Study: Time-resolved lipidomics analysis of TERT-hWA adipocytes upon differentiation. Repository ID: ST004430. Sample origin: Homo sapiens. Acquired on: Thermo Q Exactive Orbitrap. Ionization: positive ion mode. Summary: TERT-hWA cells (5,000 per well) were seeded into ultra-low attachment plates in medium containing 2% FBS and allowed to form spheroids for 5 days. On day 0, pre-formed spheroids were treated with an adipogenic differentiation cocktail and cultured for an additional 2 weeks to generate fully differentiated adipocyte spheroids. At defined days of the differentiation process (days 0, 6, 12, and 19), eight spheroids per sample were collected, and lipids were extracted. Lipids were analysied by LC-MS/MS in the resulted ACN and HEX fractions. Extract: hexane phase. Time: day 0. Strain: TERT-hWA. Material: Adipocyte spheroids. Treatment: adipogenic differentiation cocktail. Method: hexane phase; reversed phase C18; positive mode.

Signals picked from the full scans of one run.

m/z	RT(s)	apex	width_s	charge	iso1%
723.6638	1184	1.4e5	16	-	-
728.6193	1184	9.9e4	13	-	-
343.1160	1184	4.4e4	53	-	-
846.7557	1187	1.3e5	27	1	63
399.2501	1187	4.9e4	61	-	-
538.1461	1187	4.5e4	29	-	-
613.1843	1187	4.0e4	43	-	-
872.7713	1190	1.8e5	35	1	65
877.7265	1190	1.5e5	32	1	69
954.7573	1190	8.0e4	83	-	-
948.8036	1190	6.7e4	11	-	-
953.7587	1190	6.2e4	16	-	-
315.1499	1190	5.2e4	72	-	-
376.0605	1190	5.1e4	13	-	-
400.9033	1190	5.0e4	32	-	-
288.2255	1190	4.6e4	56	-	-
536.8790	1190	4.6e4	21	-	-
538.1635	1190	4.5e4	27	-	-
768.7088	1192	1.0e5	29	1	57
1128.8045	1192	9.2e4	13	1	74
773.6639	1192	7.3e4	21	-	-
799.6797	1192	6.3e4	21	-	-
353.1575	1192	5.1e4	160	-	-
295.9428	1192	5.1e4	72	-	-
352.2338	1192	4.7e4	21	-	-
274.1887	1192	4.7e4	64	-	-
334.2229	1192	4.7e4	27	-	-
495.8345	1192	4.3e4	19	-	-
833.2427	1192	4.3e4	16	-	-
322.2229	1192	4.2e4	40	-	-
794.7240	1195	6.8e4	27	-	-
326.2690	1195	6.2e4	187	-	-
281.1364	1195	6.0e4	198	-	-
252.2173	1195	5.1e4	16	-	-
272.2587	1195	5.0e4	70	-	-
688.6037	1198	9.1e4	13	-	-
922.7878	1198	7.9e4	13	-	-
429.3196	1198	5.0e4	273	-	-
289.1416	1198	4.5e4	30	-	-
927.7421	1200	7.1e4	11	-	-
283.1157	1200	6.6e4	358	-	-
277.1781	1200	5.8e4	165	-	-
672.7782	1200	4.9e4	40	-	-
265.1051	1200	4.9e4	40	-	-
489.8768	1200	4.7e4	56	-	-
369.3520	1200	4.7e4	21	-	-
330.1703	1203	6.0e4	321	-	-
320.2437	1203	4.9e4	72	-	-
787.6792	1206	5.2e4	13	-	-
693.8371	1206	4.7e4	32	-	-
828.8107	1208	1.5e5	699	-	-
731.5990	1208	1.1e5	11	1	72
845.8014	1208	5.3e4	13	-	-
252.0507	1208	4.9e4	53	-	-
338.2322	1208	4.6e4	27	-	-
513.3718	1211	6.1e4	184	-	-
594.6025	1211	5.4e4	67	-	-
950.8181	1214	1.7e5	19	1	60
815.7839	1214	1.5e5	13	1	40
955.7735	1214	1.4e5	16	1	50
820.7393	1214	1.3e5	19	1	59
971.7476	1214	7.2e4	16	-	-
325.1995	1214	6.8e4	534	-	-
562.5209	1214	6.4e4	43	-	-
737.5543	1214	6.1e4	11	-	-
432.9192	1214	5.7e4	51	-	-
316.1755	1214	5.7e4	214	-	-
606.7880	1214	4.8e4	75	-	-
349.2374	1214	4.6e4	37	-	-
285.1693	1214	4.5e4	48	-	-
1128.8042	1217	1.1e5	19	1	96
309.1678	1217	5.9e4	364	-	-
604.7909	1217	4.8e4	32	-	-
544.8925	1217	4.8e4	16	-	-
285.9649	1217	4.6e4	24	-	-
480.1586	1219	5.8e4	278	-	-
399.2000	1219	5.3e4	24	-	-
929.7578	1222	1.9e5	21	1	60
719.5748	1222	1.2e5	16	-	-
735.5488	1222	1.1e5	13	1	63
945.7312	1222	8.5e4	16	1	69
964.7861	1222	7.8e4	695	-	-
538.8007	1222	5.3e4	133	-	-
272.2224	1222	4.5e4	21	-	-
271.0332	1225	7.7e4	431	-	-
567.8926	1225	6.6e4	631	-	-
351.1784	1225	5.1e4	59	-	-
782.7243	1227	9.1e4	51	-	-
1186.8820	1227	6.7e4	30	-	-
278.1318	1227	6.0e4	197	-	-
321.2059	1227	6.0e4	48	-	-
310.2006	1227	5.3e4	40	-	-
448.3509	1227	5.1e4	198	-	-
833.2424	1227	4.9e4	16	-	-
391.2583	1227	4.1e4	30	-	-
808.7412	1230	7.6e4	40	-	-
367.1733	1230	7.2e4	197	-	-
666.6879	1230	5.3e4	24	-	-
921.7310	1233	8.4e4	11	-	-
255.1211	1233	5.8e4	374	-	-
366.2643	1238	9.8e4	213	-	-
470.2464	1238	9.0e4	219	-	-
429.3196	1238	6.1e4	125	-	-
1032.7729	1238	5.3e4	46	-	-
829.9037	1241	1.9e5	16	1	65
834.8361	1241	1.2e5	19	1	79
829.9276	1241	9.6e4	11	-	-
1106.7074	1241	9.0e4	11	-	-
420.2600	1241	6.2e4	59	-	-
626.2128	1241	6.0e4	430	-	-
835.8206	1241	5.8e4	13	-	-
330.2639	1241	4.8e4	32	-	-
812.7731	1243	1.9e5	16	1	46
827.7869	1243	1.8e5	16	-	-
970.7279	1243	1.8e5	13	1	53
892.7135	1243	1.6e5	16	-	-
933.8456	1243	1.5e5	13	1	74
1038.7171	1243	1.5e5	13	-	-
888.6864	1243	1.0e5	11	-	-
835.6749	1243	8.5e4	11	-	-
919.7291	1243	8.4e4	11	-	-
960.7005	1243	7.4e4	11	-	-
388.2547	1243	6.8e4	740	-	-
327.3819	1243	6.2e4	286	-	-
300.2532	1243	5.6e4	11	-	-
601.4723	1243	5.5e4	43	-	-
288.2173	1243	5.5e4	586	-	-
672.5255	1243	5.4e4	16	-	-
556.9440	1243	4.9e4	53	-	-
392.2284	1243	4.8e4	38	-	-
368.2925	1246	9.8e4	160	-	-
1186.8782	1246	9.7e4	13	1	86
927.8209	1246	9.5e4	32	-	-
355.2818	1246	5.8e4	78	-	-
385.2925	1246	5.3e4	21	-	-
384.3474	1246	5.0e4	46	-	-
895.7147	1248	1.2e5	21	-	-
462.1473	1248	7.3e4	165	-	-
273.1388	1248	5.7e4	27	-	-
736.5428	1251	1.8e5	19	-	-
713.5580	1251	1.4e5	16	-	-
827.7106	1251	1.0e5	24	-	-
464.2936	1251	6.7e4	181	-	-
538.1645	1251	6.4e4	43	-	-
311.2208	1251	5.5e4	80	-	-
301.1630	1251	5.1e4	22	-	-
854.7298	1254	1.6e5	38	-	-
460.3064	1254	5.1e4	30	-	-
695.5746	1257	1.1e5	16	-	-
711.5481	1257	1.1e5	11	-	-
641.8388	1257	1.0e5	902	-	-
801.6954	1259	1.2e5	16	-	-
402.3584	1259	5.8e4	93	-	-
276.2172	1259	5.6e4	38	-	-
888.8032	1262	1.0e5	32	1	72
375.2143	1262	5.9e4	19	-	-
316.2122	1262	5.3e4	43	-	-
326.2544	1262	5.0e4	29	-	-
268.1757	1265	6.1e4	754	-	-
489.8766	1265	5.4e4	16	-	-
862.7865	1267	1.7e5	27	1	65
931.7729	1267	6.3e4	22	-	-
867.7427	1270	9.6e4	24	1	59
514.8764	1270	5.8e4	67	-	-
334.2227	1270	4.2e4	24	-	-
686.4404	1273	5.6e4	27	-	-
285.1694	1273	5.0e4	21	-	-
295.9427	1273	4.9e4	16	-	-
481.2849	1275	6.0e4	101	-	-
279.1210	1275	5.4e4	16	-	-
338.2323	1275	5.1e4	101	-	-
269.0746	1278	6.9e4	82	-	-
255.1211	1278	5.9e4	93	-	-
320.2436	1278	5.7e4	35	-	-
841.7275	1281	7.8e4	16	-	-
538.8005	1281	5.2e4	56	-	-
957.7903	1283	8.2e4	13	-	-
520.4375	1283	5.7e4	35	-	-
563.8225	1283	5.3e4	45	-	-
421.8891	1283	5.3e4	16	-	-
952.8347	1286	1.5e5	19	1	73
693.8373	1286	4.8e4	35	-	-
432.9190	1286	4.5e4	27	-	-
606.7879	1286	4.5e4	45	-	-
986.9131	1289	9.6e4	11	-	-
684.8042	1289	9.4e4	1141	-	-
666.6198	1291	1.5e5	16	-	-
931.7747	1291	9.3e4	19	1	90
787.8423	1291	6.7e4	304	-	-
635.8806	1291	5.2e4	51	-	-
628.1942	1291	5.1e4	51	-	-
926.8185	1294	1.8e5	21	1	65
815.7115	1294	8.7e4	32	-	-
719.8551	1294	8.5e4	712	-	-
929.8355	1294	5.9e4	16	-	-
336.2385	1294	4.4e4	24	-	-
694.8331	1297	9.4e4	1069	-	-
399.2502	1297	5.3e4	27	-	-
283.1157	1299	8.3e4	104	-	-
702.5372	1299	5.9e4	144	-	-
383.1690	1299	5.5e4	96	-	-
1032.7733	1299	4.6e4	19	-	-
692.6355	1302	7.3e4	11	-	-
626.2125	1302	5.8e4	45	-	-
310.2007	1302	4.7e4	19	-	-
295.1900	1302	4.6e4	48	-	-
499.9056	1305	9.0e4	769	-	-
321.2408	1305	4.9e4	27	-	-
271.0332	1307	7.9e4	91	-	-
273.1391	1307	4.7e4	53	-	-
279.1803	1307	4.6e4	29	-	-
871.7163	1310	1.5e5	16	1	56
288.2173	1310	5.8e4	181	-	-
495.8345	1310	5.1e4	64	-	-
272.2589	1313	5.5e4	93	-	-
287.9619	1313	4.9e4	53	-	-
928.8343	1318	1.2e5	21	1	61
933.7910	1318	6.5e4	11	-	-
300.2171	1318	6.2e4	107	-	-
638.6573	1318	5.7e4	88	-	-
489.8771	1318	4.8e4	16	-	-
736.5446	1318	4.3e4	19	-	-
265.1423	1321	7.6e4	459	-	-
274.1715	1321	6.1e4	366	-	-
399.1786	1321	5.6e4	80	-	-
355.1736	1321	5.2e4	29	-	-
375.2143	1321	5.2e4	40	-	-
329.2305	1321	5.2e4	43	-	-
268.1547	1321	4.9e4	32	-	-
855.8284	1321	4.7e4	29	-	-
513.3720	1323	7.2e4	82	-	-
343.1734	1323	6.8e4	524	-	-
265.1051	1323	4.9e4	43	-	-
895.7726	1329	1.0e5	19	-	-
293.1364	1329	5.7e4	101	-	-
351.1784	1329	5.3e4	58	-	-
353.1576	1329	5.2e4	82	-	-
276.1810	1331	5.2e4	58	-	-
562.5208	1331	5.1e4	21	-	-
310.2231	1337	6.1e4	11	-	-
520.4376	1337	4.9e4	24	-	-
352.2484	1339	9.3e4	288	-	-
400.2978	1339	5.5e4	35	-	-
869.7577	1342	1.0e5	13	-	-
316.2123	1342	5.1e4	32	-	-
253.1051	1342	4.9e4	35	-	-
930.8490	1345	1.3e5	40	1	69
279.1210	1345	5.6e4	21	-	-
613.1838	1345	4.6e4	45	-	-
465.3778	1347	8.2e4	644	-	-
391.1078	1347	8.1e4	104	-	-
337.2352	1347	6.3e4	553	-	-
341.0938	1347	6.3e4	42	-	-
309.2835	1347	4.9e4	24	-	-
394.3015	1350	8.2e4	107	-	-
321.2408	1350	5.9e4	29	-	-
337.1627	1350	5.8e4	96	-	-
514.8767	1350	5.0e4	27	-	-
341.2671	1350	4.5e4	16	-	-
614.8196	1353	1.8e5	956	-	-
828.8119	1353	1.5e5	274	-	-
344.8662	1353	1.4e5	1180	-	-
457.2780	1353	1.4e5	293	-	-
344.1049	1353	1.3e5	1017	-	-
355.2820	1353	7.7e4	168	-	-
553.1987	1353	6.4e4	575	-	-
297.2793	1353	6.3e4	98	-	-
626.2136	1353	5.6e4	45	-	-
421.8891	1353	5.4e4	48	-	-
838.7874	1355	1.6e5	16	1	47
309.2276	1355	1.4e5	883	-	-
573.8512	1355	1.2e5	923	-	-
458.3835	1355	9.7e4	13	-	-
762.8211	1355	8.3e4	892	-	-
536.8037	1355	7.8e4	553	-	-
362.2271	1355	7.6e4	24	-	-
258.1704	1355	7.0e4	114	-	-
820.7790	1355	6.7e4	176	-	-
439.8726	1355	6.5e4	157	-	-
272.2225	1355	6.4e4	59	-	-
334.3319	1355	6.2e4	131	-	-
493.4453	1355	6.0e4	112	-	-
369.2992	1355	5.9e4	38	-	-
336.2386	1355	4.6e4	21	-	-
412.8538	1358	1.8e5	1300	-	-
369.8883	1358	1.7e5	1113	-	-
313.2894	1358	1.6e5	16	-	-
300.2902	1358	1.6e5	1459	-	-
679.6277	1358	1.6e5	21	-	-
583.8800	1358	1.5e5	875	-	-
273.2580	1358	1.4e5	16	-	-
285.2579	1358	1.3e5	13	-	-
301.2888	1358	1.3e5	11	-	-
274.8818	1358	1.3e5	707	-	-
616.8166	1358	1.3e5	854	-	-
1025.9901	1358	1.2e5	13	-	-
750.7946	1358	1.1e5	1240	-	-
422.2905	1358	1.0e5	792	-	-
252.1891	1358	1.0e5	912	-	-
261.1313	1358	8.5e4	357	-	-
682.4871	1358	7.3e4	11	-	-
460.3066	1358	6.3e4	24	-	-
385.2928	1358	6.3e4	37	-	-
319.2847	1358	5.6e4	69	-	-
267.2321	1358	5.5e4	27	-	-
295.9428	1358	4.9e4	56	-	-
324.2750	1360	1.7e5	867	-	-
433.3320	1360	1.6e5	653	-	-
429.4094	1360	1.3e5	13	-	-
651.8677	1360	1.1e5	739	-	-
271.2424	1360	9.7e4	11	-	-
391.2583	1360	9.2e4	88	-	-
264.9287	1360	9.2e4	916	-	-
557.4462	1360	8.2e4	1183	-	-
391.2639	1360	7.8e4	27	-	-
761.2217	1360	7.8e4	702	-	-
538.8007	1360	7.4e4	128	-	-
516.4269	1360	7.0e4	19	-	-
495.8346	1360	7.0e4	356	-	-
391.3111	1360	6.8e4	24	-	-
702.5375	1360	6.4e4	319	-	-
300.2537	1360	6.3e4	27	-	-
359.8591	1360	6.1e4	32	-	-
332.9159	1360	5.7e4	43	-	-
612.8798	1360	5.6e4	29	-	-
534.8636	1360	5.5e4	37	-	-
429.8446	1360	5.2e4	24	-	-
311.2950	1360	5.1e4	24	-	-
606.7879	1360	5.0e4	48	-	-
558.8579	1363	1.9e5	905	-	-
386.1520	1363	1.6e5	1191	-	-
268.2123	1363	1.5e5	341	-	-
252.0507	1363	7.5e4	101	-	-
689.6946	1363	7.2e4	16	-	-
833.2429	1363	5.8e4	35	-	-
845.8004	1363	5.5e4	106	-	-
326.2539	1363	5.0e4	21	-	-
626.8454	1366	1.2e5	1109	-	-
488.9565	1366	7.8e4	381	-	-
392.2289	1366	6.1e4	96	-	-
555.1779	1366	6.0e4	11	-	-
405.2646	1366	5.6e4	19	-	-
332.8400	1366	5.4e4	21	-	-
896.7991	1369	1.1e5	959	-	-
305.2456	1369	7.9e4	131	-	-
310.2231	1369	7.3e4	51	-	-
273.1390	1369	7.0e4	24	-	-
454.2937	1369	6.4e4	75	-	-
563.8226	1369	6.2e4	53	-	-
384.3478	1369	5.1e4	16	-	-
385.2356	1371	7.9e4	378	-	-
604.7908	1371	5.7e4	64	-	-
480.1586	1371	5.5e4	45	-	-
389.2688	1371	5.4e4	27	-	-
455.3143	1371	4.8e4	27	-	-
818.7821	1374	9.0e4	1109	-	-
752.7917	1374	8.3e4	1077	-	-
325.2212	1374	6.5e4	125	-	-
585.4777	1374	5.5e4	14	-	-
383.3314	1377	1.3e5	70	-	-
300.2171	1377	5.8e4	67	-	-
341.2672	1377	5.4e4	35	-	-
427.2462	1377	5.2e4	32	-	-
301.1634	1377	5.1e4	77	-	-
413.3235	1377	4.8e4	24	-	-
442.3022	1379	7.1e4	282	-	-
456.2306	1379	5.7e4	115	-	-
338.2321	1379	5.4e4	16	-	-
481.2851	1379	5.0e4	29	-	-
372.0665	1382	9.7e4	170	-	-
374.0636	1382	9.6e4	213	-	-
274.1715	1382	6.1e4	48	-	-
289.1779	1382	5.4e4	32	-	-
363.9303	1385	1.1e5	827	-	-
628.1945	1385	4.9e4	13	-	-
263.0820	1387	1.0e5	524	-	-
577.5397	1387	7.3e4	213	-	-
964.7865	1387	6.7e4	189	-	-
974.8155	1387	5.0e4	11	-	-
857.7585	1390	1.5e5	16	1	54
604.7910	1390	5.6e4	144	-	-
391.1080	1393	7.2e4	253	-	-
538.1644	1393	6.0e4	157	-	-
555.1779	1393	5.0e4	48	-	-
460.3063	1393	4.8e4	35	-	-
570.4376	1398	1.3e5	250	-	-
384.3479	1398	5.5e4	91	-	-
326.2544	1398	5.2e4	43	-	-
338.3422	1398	4.5e4	21	-	-
892.8341	1401	8.5e4	19	-	-
269.0746	1401	6.9e4	269	-	-
462.1473	1401	6.8e4	165	-	-
300.1811	1401	5.5e4	192	-	-
613.1842	1401	5.1e4	43	-	-
291.1570	1401	4.9e4	37	-	-
399.2501	1401	4.2e4	19	-	-
810.7529	1403	5.0e4	27	-	-
300.8961	1403	4.9e4	35	-	-
353.1944	1403	4.6e4	16	-	-
372.1367	1403	4.3e4	16	-	-
